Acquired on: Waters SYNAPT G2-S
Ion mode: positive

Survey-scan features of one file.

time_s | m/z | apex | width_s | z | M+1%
28 | 301.078 | 7.1e2 | 1 | - | -
38 | 191.146 | 7.5e2 | 1 | - | -
38 | 280.101 | 1.5e3 | 10 | - | -
63 | 72.937 | 8.9e2 | 9 | - | -
63 | 98.962 | 6.5e2 | 3 | - | -
64 | 214.920 | 1.1e3 | 2 | - | -
64 | 141.960 | 9.5e2 | 5 | - | -
64 | 230.893 | 9.1e2 | 5 | - | -
64 | 97.969 | 2.3e3 | 7 | - | -
64 | 84.960 | 8.6e2 | 2 | - | -
70 | 301.080 | 8.2e2 | 4 | 1 | 20
74 | 162.114 | 2.6e3 | 4 | - | -
78 | 133.928 | 6.7e2 | 4 | - | -
79 | 131.931 | 1.5e3 | 5 | - | -
89 | 72.937 | 7.3e2 | 19 | - | -
106 | 97.969 | 1.4e3 | 9 | - | -
124 | 141.960 | 7.2e2 | 9 | - | -
141 | 191.146 | 7.7e2 | 3 | - | -
148 | 301.080 | 6.3e2 | 3 | - | -
158 | 97.969 | 1.7e3 | 28 | - | -
210 | 141.960 | 6.8e2 | 4 | - | -
255 | 96.961 | 6.9e2 | 1 | - | -
266 | 173.081 | 7.9e2 | 2 | - | -
279 | 191.146 | 8.4e2 | 3 | - | -
280 | 204.162 | 3.0e3 | 4 | 1 | 16
301 | 217.108 | 3.1e3 | 14 | 1 | 10
313 | 191.145 | 7.3e2 | 4 | - | -
318 | 219.057 | 8.7e2 | 12 | - | -
319 | 157.085 | 8.1e2 | 11 | 1 | 12
328 | 261.135 | 1.5e3 | 8 | 1 | 15
350 | 316.217 | 6.3e2 | 2 | - | -
351 | 305.162 | 1.0e3 | 6 | 1 | 15
352 | 283.180 | 7.0e2 | 3 | - | -
365 | 137.989 | 6.4e2 | 4 | - | -
369 | 231.124 | 6.4e2 | 8 | - | -
372 | 327.206 | 1.1e3 | 4 | 1 | 18
372 | 349.189 | 7.6e2 | 3 | 1 | 34
372 | 217.108 | 7.2e2 | 10 | - | -
377 | 72.937 | 6.4e2 | 5 | - | -
378 | 84.960 | 7.5e2 | 2 | - | -
